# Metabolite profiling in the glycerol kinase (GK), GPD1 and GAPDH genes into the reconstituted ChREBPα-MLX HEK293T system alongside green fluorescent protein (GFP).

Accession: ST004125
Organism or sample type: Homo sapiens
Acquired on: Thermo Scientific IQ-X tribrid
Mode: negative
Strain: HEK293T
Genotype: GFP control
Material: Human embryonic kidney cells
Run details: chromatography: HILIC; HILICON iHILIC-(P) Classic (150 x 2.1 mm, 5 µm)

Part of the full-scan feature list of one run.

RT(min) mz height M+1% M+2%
2.27 295.807 2.7e4 - -
2.30 88.988 3.7e4 - -
2.30 170.997 2.3e4 - -
2.30 95.025 1.8e4 - -
2.30 103.015 1.4e4 - -
2.33 85.004 9.8e4 - -
2.33 227.092 6.9e4 - -
2.33 95.980 6.1e4 12 -
2.33 194.906 2.1e4 - -
2.33 127.015 1.8e4 - -
2.33 288.085 1.6e4 - -
2.35 140.996 6.4e4 - -
2.35 96.009 5.0e4 - -
2.35 102.020 2.6e4 - -
2.35 148.040 1.7e4 - -
2.40 96.977 2.5e4 - -
2.40 133.087 1.8e4 - -
2.43 102.020 2.1e4 - -
2.43 112.972 1.8e4 - -
2.46 82.954 2.8e4 - -
2.46 99.020 1.4e4 - -
2.48 122.968 2.7e4 - -
2.51 144.012 2.0e5 5 4
2.51 72.993 3.1e4 - -
2.51 339.088 1.8e4 - -
2.51 103.042 1.6e4 - -
2.51 149.036 1.5e4 - -
2.53 185.045 5.1e4 - -
2.56 411.144 3.8e4 17 -
2.56 385.074 1.5e4 - -
2.56 257.078 1.4e4 - -
2.59 116.043 4.6e4 11 -
2.59 192.041 1.6e4 - -
2.59 192.044 1.5e4 - -
2.59 115.044 1.4e4 - -
2.61 133.051 1.2e5 7 -
2.61 241.083 5.5e4 10 -
2.61 229.072 2.6e4 - -
2.61 179.035 2.3e4 - -
2.61 277.059 1.7e4 - -
2.64 125.036 5.2e4 - -
2.64 96.977 3.0e4 - -
2.64 187.109 2.3e4 - -
2.64 217.119 2.3e4 - -
2.69 163.097 2.2e4 - -
2.72 178.027 1.2e5 18 -
2.72 357.061 1.1e5 19 -
2.74 207.087 3.7e4 - -
2.74 122.968 1.6e4 - -
2.77 144.030 1.8e5 5 -
2.77 120.996 8.1e4 - -
2.77 201.088 5.8e4 8 -
2.77 100.004 5.5e4 - -
2.77 568.208 4.1e4 28 -
2.77 191.092 2.7e4 - -
2.77 272.125 2.3e4 - -
2.79 215.067 8.0e4 10 -
2.79 186.077 5.8e4 8 -
2.79 148.007 5.2e4 - -
2.79 218.091 4.6e4 - -
2.79 218.093 4.3e4 - -
2.79 254.080 4.1e4 - -
2.79 171.077 2.4e4 - -
2.79 218.087 1.8e4 - -
2.79 363.141 1.4e4 - -
2.82 437.214 1.8e5 19 4
2.82 71.014 5.1e4 - -
2.82 445.199 5.0e4 21 -
2.82 147.066 4.2e4 - -
2.82 180.033 2.7e4 - -
2.82 244.100 2.2e4 - -
2.82 459.196 1.8e4 - -
2.82 160.007 1.6e4 - -
2.82 475.170 1.6e4 - -
2.82 344.130 1.5e4 - -
2.85 150.056 2.1e5 7 -
2.85 132.012 1.5e5 - -
2.85 146.082 8.7e4 6 -
2.85 345.126 6.1e4 - -
2.85 240.085 5.8e4 10 -
2.85 166.051 5.4e4 13 -
2.85 395.163 4.6e4 19 -
2.85 256.059 4.2e4 10 -
2.85 219.102 3.0e4 - -
2.85 152.072 2.6e4 - -
2.85 409.128 2.5e4 17 -
2.85 468.198 2.4e4 28 -
2.85 138.056 2.0e4 - -
2.85 130.055 1.7e4 - -
2.85 94.983 1.6e4 - -
2.85 122.061 1.6e4 - -
2.87 173.045 2.2e5 8 -
2.87 303.081 2.0e4 - -
2.87 155.035 1.5e4 - -
2.90 146.046 1.9e5 5 -
2.90 146.966 4.6e4 - -
2.90 266.084 3.8e4 12 -
2.90 346.015 2.1e4 - -
2.90 96.977 1.9e4 - -
2.90 321.080 1.5e4 - -
2.92 322.077 6.7e4 11 -
2.92 196.028 4.7e4 - -
2.92 465.199 2.1e4 - -
2.92 165.042 1.8e4 - -
2.92 319.055 1.7e4 - -
2.95 316.739 1.7e4 - -
2.95 162.940 1.7e4 - -
2.95 231.068 1.5e4 - -
2.97 288.089 4.2e4 - -
3.00 279.068 1.8e4 - -
3.13 111.020 1.2e5 - -
3.13 227.067 6.9e4 9 -
3.13 76.970 5.1e4 - -
3.15 187.031 2.2e4 - -
3.20 281.089 1.4e4 - -
3.28 316.120 1.0e5 15 -
3.28 188.049 1.4e4 - -
3.30 257.078 1.6e4 - -
3.30 192.998 1.5e4 - -
3.32 187.054 3.2e4 - -
3.37 101.061 5.8e4 - -
3.40 186.049 2.8e4 - -
3.40 266.084 1.8e4 - -
3.42 71.014 8.3e4 - -
3.42 240.085 5.6e4 - -
3.42 89.015 4.5e4 - -
3.45 459.195 2.9e4 20 -
3.47 438.217 1.8e4 - -
3.47 218.091 1.6e4 - -
3.50 315.124 2.7e4 - -
3.52 89.017 3.8e4 - -
3.52 89.013 2.2e4 - -
3.55 249.063 2.2e4 - -
3.57 437.213 8.7e4 - -
3.57 475.169 2.7e4 - -
3.59 186.049 3.0e4 - -
3.59 89.008 1.4e4 - -
3.62 434.214 3.1e4 - -
3.62 89.014 2.1e4 - -
3.64 115.021 6.9e4 - -
3.64 422.112 2.3e4 - -
3.64 114.024 2.0e4 - -
3.67 330.116 3.6e4 - -
3.67 925.742 2.1e4 - -
3.72 71.014 1.8e5 - -
3.74 89.029 1.7e5 - -
3.74 187.046 1.3e5 - -
3.74 187.049 1.2e5 - -
3.76 89.247 4.0e4 - -
3.76 88.802 3.4e4 - -
3.76 195.811 3.3e4 - -
3.76 197.808 3.2e4 - -
3.76 186.923 2.1e4 - -
3.76 300.112 1.7e4 - -
3.76 72.993 1.7e4 - -
3.76 255.088 1.6e4 - -
3.76 188.921 1.4e4 - -
3.79 169.062 2.5e4 - -
3.79 342.833 1.8e4 - -
3.79 270.975 1.8e4 - -
3.81 187.053 4.6e4 - -
3.86 452.170 9.0e4 13 -
3.86 116.035 8.6e4 - -
3.86 178.018 2.0e4 - -
3.89 228.932 2.0e5 - -
3.89 400.868 1.4e5 - -
3.89 334.896 1.3e5 - -
3.89 108.991 1.3e5 - -
3.89 100.985 1.3e5 - -
3.89 187.051 1.1e5 - -
3.89 146.013 1.1e5 - -
3.89 222.011 1.1e5 - -
3.89 104.043 8.7e4 - -
3.89 74.025 8.3e4 - -
3.89 130.051 6.9e4 - -
3.89 133.050 6.7e4 - -
3.89 189.077 5.4e4 - -
3.89 172.061 5.3e4 - -
3.89 231.068 3.8e4 - -
3.89 293.919 3.7e4 - -
3.89 199.072 3.7e4 - -
3.89 144.066 3.5e4 - -
3.89 344.146 3.3e4 - -
3.89 163.061 3.3e4 - -
3.89 144.030 3.3e4 - -
3.89 148.991 3.0e4 - -
3.89 216.056 3.0e4 - -
3.89 305.117 3.0e4 - -
3.89 232.944 2.4e4 - -
3.89 522.805 2.4e4 - -
3.89 166.018 2.4e4 - -
3.89 164.035 2.2e4 - -
3.89 117.019 2.2e4 - -
3.89 144.991 1.7e4 - -
3.89 295.029 1.5e4 - -
3.91 250.995 2.2e5 23 -
3.91 199.037 2.1e5 - -
3.91 298.989 1.1e5 - -
3.91 162.023 1.0e5 - -
3.91 217.052 1.0e5 - -
